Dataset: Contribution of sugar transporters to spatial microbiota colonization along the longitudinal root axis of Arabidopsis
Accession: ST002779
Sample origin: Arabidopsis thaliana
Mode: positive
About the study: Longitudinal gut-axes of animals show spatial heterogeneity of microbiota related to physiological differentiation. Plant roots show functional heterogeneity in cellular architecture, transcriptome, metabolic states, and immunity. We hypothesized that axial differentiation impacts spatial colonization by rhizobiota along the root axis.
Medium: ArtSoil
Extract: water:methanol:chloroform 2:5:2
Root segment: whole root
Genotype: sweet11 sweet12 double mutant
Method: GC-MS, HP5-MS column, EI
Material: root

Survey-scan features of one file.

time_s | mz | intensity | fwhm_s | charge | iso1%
1373 | 280.1 | 4.1e3 | 3 | - | -
1373 | 359.0 | 3.8e3 | 2 | 1 | 22
1373 | 299.0 | 2.9e3 | 8 | - | -
1373 | 250.9 | 2.5e3 | 3 | - | -
1373 | 285.0 | 2.2e3 | 2 | 1 | 31
1373 | 487.0 | 2.2e3 | 2 | 1 | 49
1373 | 473.0 | 1.9e3 | 2 | 1 | 43
1373 | 235.0 | 1.6e3 | 3 | - | -
1373 | 225.0 | 1.6e3 | 3 | - | -
1373 | 415.0 | 1.5e4 | 2 | 1 | 44
1373 | 205.0 | 8.8e3 | 3 | - | -
1373 | 325.0 | 8.2e3 | 3 | 1 | 36
1373 | 399.0 | 6.1e3 | 2 | - | -
1373 | 145.0 | 5.6e3 | 2 | - | -
1373 | 417.1 | 4.9e3 | 2 | 1 | 38
1373 | 461.0 | 4.6e3 | 2 | 1 | 45
1373 | 475.0 | 4.3e3 | 2 | 1 | 50
1373 | 413.0 | 3.9e3 | 2 | - | -
1373 | 577.2 | 3.8e3 | 2 | 1 | 59
1373 | 353.1 | 3.5e3 | 2 | - | -
1373 | 400.0 | 2.9e3 | 2 | - | -
1373 | 459.0 | 2.6e3 | 2 | - | -
1373 | 443.1 | 2.1e3 | 2 | 1 | 44
1373 | 477.0 | 1.8e3 | 3 | 1 | 46
1373 | 536.0 | 1.6e3 | 2 | - | -
1373 | 265.0 | 1.0e4 | 2 | - | -
1373 | 489.1 | 4.8e3 | 2 | 1 | 43
1373 | 266.0 | 3.2e3 | 3 | - | -
1373 | 535.0 | 2.8e3 | 2 | - | -
1373 | 414.1 | 2.2e3 | 2 | - | -
1373 | 323.0 | 2.0e3 | 2 | 1 | 34
1373 | 384.9 | 1.8e3 | 2 | - | -
1373 | 462.9 | 1.7e3 | 2 | 1 | 36
1373 | 211.0 | 1.6e3 | 12 | 1 | 23
1373 | 579.2 | 1.8e3 | 2 | 1 | 42
1381 | 346.0 | 1.9e3 | 84 | - | -
1383 | 487.2 | 6.2e3 | 4 | 1 | 42
1392 | 297.1 | 7.4e3 | 2 | 1 | 27
1393 | 232.1 | 2.8e3 | 3 | - | -
1399 | 173.0 | 2.6e3 | 3 | - | -
1399 | 143.0 | 3.2e3 | 3 | - | -
1399 | 129.0 | 1.5e4 | 2 | - | -
1399 | 367.3 | 6.2e3 | 2 | 1 | 28
1399 | 472.4 | 5.7e3 | 2 | 1 | 42
1399 | 119.0 | 5.6e3 | 3 | - | -
1399 | 255.1 | 5.4e3 | 3 | 1 | 20
1399 | 145.1 | 5.1e3 | 2 | - | -
1399 | 107.0 | 4.6e3 | 3 | - | -
1399 | 163.0 | 3.7e3 | 3 | - | -
1399 | 93.0 | 3.3e3 | 3 | - | -
1399 | 261.2 | 2.9e3 | 2 | 1 | 27
1399 | 123.1 | 2.6e3 | 3 | - | -
1399 | 203.1 | 2.5e3 | 3 | - | -
1399 | 160.1 | 2.4e3 | 3 | - | -
1399 | 157.0 | 2.0e3 | 3 | - | -
1400 | 343.3 | 1.4e4 | 2 | 1 | 28
1400 | 382.4 | 1.2e4 | 2 | 1 | 32
1400 | 95.0 | 5.7e3 | 3 | - | -
1400 | 121.1 | 5.4e3 | 3 | - | -
1400 | 161.1 | 3.9e3 | 2 | - | -
1400 | 159.1 | 3.6e3 | 2 | - | -
1400 | 120.0 | 2.9e3 | 2 | - | -
1400 | 213.1 | 2.8e3 | 2 | - | -
1400 | 155.0 | 2.2e3 | 3 | - | -
1400 | 158.0 | 1.9e3 | 2 | - | -
1400 | 457.4 | 1.9e3 | 2 | 1 | 41
1400 | 229.1 | 1.6e3 | 3 | - | -
1400 | 109.1 | 4.1e3 | 3 | - | -
1400 | 342.2 | 4.1e3 | 3 | - | -
1400 | 175.1 | 2.5e3 | 4 | - | -
1400 | 201.0 | 1.8e3 | 3 | - | -
1400 | 199.0 | 1.7e3 | 3 | - | -
1400 | 105.0 | 4.9e3 | 3 | - | -
1400 | 215.1 | 2.1e3 | 3 | - | -
1400 | 257.1 | 2.3e3 | 3 | - | -
1403 | 295.0 | 2.1e3 | 3 | - | -
1411 | 239.1 | 2.4e3 | 5 | - | -
1411 | 110.0 | 1.8e3 | 3 | - | -
1411 | 117.9 | 1.6e3 | 2 | - | -
1411 | 145.1 | 8.0e3 | 2 | - | -
1411 | 95.1 | 7.4e3 | 3 | - | -
1411 | 355.2 | 6.5e3 | 3 | 1 | 31
1411 | 213.1 | 5.5e3 | 2 | - | -
1411 | 121.1 | 5.1e3 | 2 | - | -
1411 | 130.0 | 4.6e3 | 3 | - | -
1411 | 67.0 | 4.3e3 | 3 | - | -
1411 | 189.1 | 3.4e3 | 3 | - | -
1411 | 185.1 | 2.8e3 | 2 | - | -
1411 | 372.3 | 2.6e3 | 2 | - | -
1411 | 197.0 | 2.5e3 | 4 | - | -
1411 | 352.3 | 2.1e3 | 2 | - | -
1411 | 108.0 | 2.1e3 | 3 | - | -
1411 | 201.1 | 2.1e3 | 2 | - | -
1411 | 229.1 | 1.7e3 | 2 | - | -
1411 | 225.1 | 1.6e3 | 2 | - | -
1411 | 394.4 | 1.3e4 | 2 | 1 | 37
1411 | 81.1 | 1.0e4 | 2 | - | -
1411 | 159.1 | 8.5e3 | 2 | - | -
1411 | 119.1 | 8.0e3 | 3 | - | -
1411 | 97.1 | 7.3e3 | 3 | - | -
